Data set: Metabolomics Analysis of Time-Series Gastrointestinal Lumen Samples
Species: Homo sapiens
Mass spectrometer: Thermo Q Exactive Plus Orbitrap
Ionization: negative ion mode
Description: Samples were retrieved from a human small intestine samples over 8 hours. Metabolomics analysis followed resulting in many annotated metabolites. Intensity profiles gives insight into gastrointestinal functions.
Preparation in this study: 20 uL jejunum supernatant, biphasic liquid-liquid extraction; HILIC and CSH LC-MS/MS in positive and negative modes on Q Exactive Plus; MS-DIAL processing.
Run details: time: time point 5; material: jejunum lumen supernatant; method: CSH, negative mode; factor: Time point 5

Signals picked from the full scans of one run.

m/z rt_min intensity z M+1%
212.0451 9.72 1.6e5 - -
137.0259 9.73 2.0e5 - -
330.9625 9.73 6.9e4 - -
176.9823 9.74 1.8e5 - -
227.2007 9.74 1.5e5 - -
370.2431 9.74 1.3e5 - -
445.2200 9.74 1.6e5 - -
416.9526 9.74 7.5e4 - -
396.9295 9.75 1.8e5 - -
143.1062 9.76 4.5e5 - -
240.9445 9.76 2.1e5 - -
270.9742 9.76 1.4e5 - -
217.0071 9.76 8.6e4 - -
213.0890 9.77 1.8e5 - -
463.0106 9.77 1.6e5 - -
274.9711 9.77 1.3e5 - -
212.0483 9.77 1.3e5 - -
440.9481 9.78 1.6e5 - -
156.9795 9.78 1.5e5 - -
382.9143 9.78 1.4e5 - -
409.2435 9.78 1.3e5 - -
486.8987 9.79 7.3e4 - -
135.0342 9.80 2.6e5 - -
212.0997 9.80 2.5e5 - -
297.1521 9.80 1.2e5 - -
412.9653 9.80 1.2e5 - -
352.9769 9.81 1.6e5 - -
220.9948 9.81 1.3e5 - -
330.9141 9.82 7.1e4 - -
820.6406 9.82 1.9e5 - -
359.1522 9.82 7.7e4 - -
212.0445 9.83 1.4e5 - -
363.2565 9.83 1.3e5 - -
795.5931 9.83 1.2e5 - -
220.0190 9.83 1.2e5 - -
121.0279 9.84 2.2e5 - -
418.9116 9.84 1.4e5 - -
216.9956 9.84 7.8e4 - -
213.0197 9.84 1.7e5 - -
396.9702 9.84 7.5e4 - -
137.0259 9.85 2.6e5 - -
316.9834 9.85 2.2e5 - -
232.9783 9.85 1.3e5 - -
238.9680 9.85 7.7e4 - -
212.0960 9.87 2.6e5 - -
116.9269 9.87 1.5e5 - -
383.1736 9.87 1.2e5 - -
188.9704 9.88 1.8e5 - -
404.9506 9.88 1.1e5 - -
468.9686 9.89 1.3e5 - -
208.9336 9.90 2.3e5 - -
256.2353 9.90 1.9e5 - -
266.9624 9.90 1.3e5 - -
146.0233 9.90 7.1e4 - -
482.3316 9.91 1.5e5 - -
394.2620 9.91 1.2e5 - -
126.9971 9.91 9.3e4 - -
158.9703 9.91 7.3e4 - -
212.9263 9.92 2.8e5 - -
362.9807 9.92 1.3e5 - -
213.1357 9.92 1.6e5 - -
434.9799 9.92 1.3e5 - -
157.0105 9.92 6.8e4 - -
705.5514 9.93 7.2e4 - -
508.9840 9.94 1.5e5 - -
463.0111 9.94 1.4e5 - -
160.9723 9.94 6.9e4 - -
347.0101 9.94 7.4e4 - -
242.9844 9.94 6.8e4 - -
262.9263 9.95 1.5e5 - -
278.9379 9.95 1.4e5 - -
234.9808 9.95 7.6e4 - -
284.2668 9.96 1.7e5 - -
192.9571 9.96 1.4e5 - -
384.9701 9.97 1.3e5 - -
127.0361 9.97 7.0e4 - -
212.9303 9.98 1.5e5 - -
121.0279 9.99 1.5e5 - -
196.0238 9.99 7.4e4 - -
156.9423 9.99 6.9e4 - -
148.1116 9.99 1.8e5 - -
300.0087 9.99 1.3e5 - -
217.0380 9.99 1.2e5 - -
137.0259 10.00 2.0e5 - -
292.8906 10.00 1.8e5 - -
116.9709 10.01 3.6e5 - -
418.9117 10.01 1.2e5 - -
302.0877 10.01 7.0e4 - -
140.9848 10.02 3.0e5 - -
211.2275 10.02 1.8e5 - -
450.3138 10.02 1.5e5 - -
465.3237 10.02 1.4e5 - -
537.0156 10.02 1.4e5 - -
412.9653 10.02 1.2e5 - -
795.5927 10.02 7.8e4 - -
226.0536 10.02 7.4e4 - -
227.2007 10.03 1.5e5 - -
352.9767 10.03 1.5e5 - -
212.1344 10.04 6.0e5 - -
819.6382 10.04 2.7e5 - -
507.3744 10.04 2.0e5 - -
300.1251 10.04 7.4e4 - -
892.6795 10.05 7.4e4 - -
135.0343 10.05 2.5e5 - -
212.0994 10.05 2.1e5 - -
212.1061 10.05 1.1e5 - -
212.0381 10.05 1.1e5 - -
379.2676 10.06 2.0e5 - -
213.1323 10.06 1.6e5 - -
217.0072 10.06 7.6e4 - -
383.1735 10.07 1.4e5 - -
129.0906 10.07 1.3e5 - -
215.0814 10.07 1.3e5 - -
891.6768 10.07 1.3e5 - -
705.5506 10.07 7.1e4 - -
143.1062 10.07 4.2e5 - -
314.9268 10.07 3.1e5 - -
387.0614 10.07 1.3e5 - -
212.0483 10.08 1.8e5 - -
373.0460 10.08 1.5e5 - -
281.2476 10.08 1.4e5 - -
141.0517 10.09 3.2e5 - -
141.0458 10.09 2.5e5 - -
370.2430 10.09 9.3e4 - -
146.0232 10.09 7.5e4 - -
213.0891 10.11 1.9e5 - -
154.9947 10.11 1.2e5 - -
213.0148 10.11 9.2e4 - -
306.0256 10.12 2.2e5 - -
448.9952 10.12 1.5e5 - -
192.9571 10.12 1.3e5 - -
404.9502 10.12 1.3e5 - -
196.0238 10.12 1.2e5 - -
217.0069 10.12 7.8e4 - -
256.9565 10.12 7.5e4 - -
135.0343 10.15 2.6e5 - -
310.9013 10.15 1.5e5 - -
468.9688 10.15 1.4e5 - -
306.9547 10.15 1.2e5 - -
270.9742 10.15 7.5e4 - -
118.0283 10.15 2.3e5 - -
128.0031 10.15 2.0e5 - -
159.1012 10.15 1.2e5 - -
118.9680 10.16 1.8e5 - -
891.6771 10.16 1.6e5 - -
370.8674 10.16 1.5e5 - -
158.9701 10.16 7.9e4 - -
272.0951 10.16 7.8e4 - -
297.1521 10.16 7.6e4 - -
212.0135 10.17 6.9e5 - -
137.0260 10.17 2.4e5 - -
274.9709 10.17 1.3e5 - -
465.3240 10.17 6.8e4 - -
135.0343 10.18 2.5e5 - -
302.0878 10.18 1.1e5 - -
234.9808 10.18 1.1e5 - -
363.2561 10.18 7.0e4 - -
141.0471 10.19 2.4e5 - -
344.9293 10.19 2.4e5 - -
300.0084 10.19 1.2e5 - -
213.0203 10.20 1.7e5 - -
116.9709 10.20 3.8e5 - -
212.0927 10.21 3.8e5 - -
892.6774 10.21 7.3e4 - -
394.2614 10.22 7.1e4 - -
226.0896 10.23 2.0e5 - -
233.1541 10.23 1.0e5 - -
577.4130 10.23 1.5e5 - -
212.9262 10.24 2.7e5 - -
216.9957 10.24 8.0e4 - -
155.0003 10.25 8.5e5 - -
212.0137 10.25 7.9e5 - -
212.0484 10.25 2.3e5 - -
135.0343 10.25 2.1e5 - -
186.1123 10.25 1.8e5 - -
215.0670 10.26 9.6e4 - -
159.9774 10.28 1.3e5 - -
220.9948 10.28 1.3e5 - -
137.0260 10.28 2.2e5 - -
208.9335 10.28 1.9e5 - -
215.0811 10.28 7.4e4 - -
121.0279 10.30 1.8e5 - -
212.0450 10.30 1.1e5 - -
212.9301 10.30 1.0e5 - -
141.0101 10.31 1.7e5 - -
819.6381 10.32 1.1e5 - -
226.0536 10.32 7.5e4 - -
302.0876 10.32 7.3e4 - -
143.1062 10.33 4.0e5 - -
140.9846 10.33 2.9e5 - -
212.0517 10.33 2.3e5 - -
383.1740 10.35 1.1e5 - -
274.9708 10.35 7.0e4 - -
394.2869 10.36 1.4e5 - -
358.9450 10.36 2.4e5 - -
412.9165 10.36 1.6e5 - -
300.9113 10.36 1.2e5 - -
227.2007 10.36 1.2e5 - -
212.0483 10.37 2.3e5 - -
297.1522 10.37 7.5e4 - -
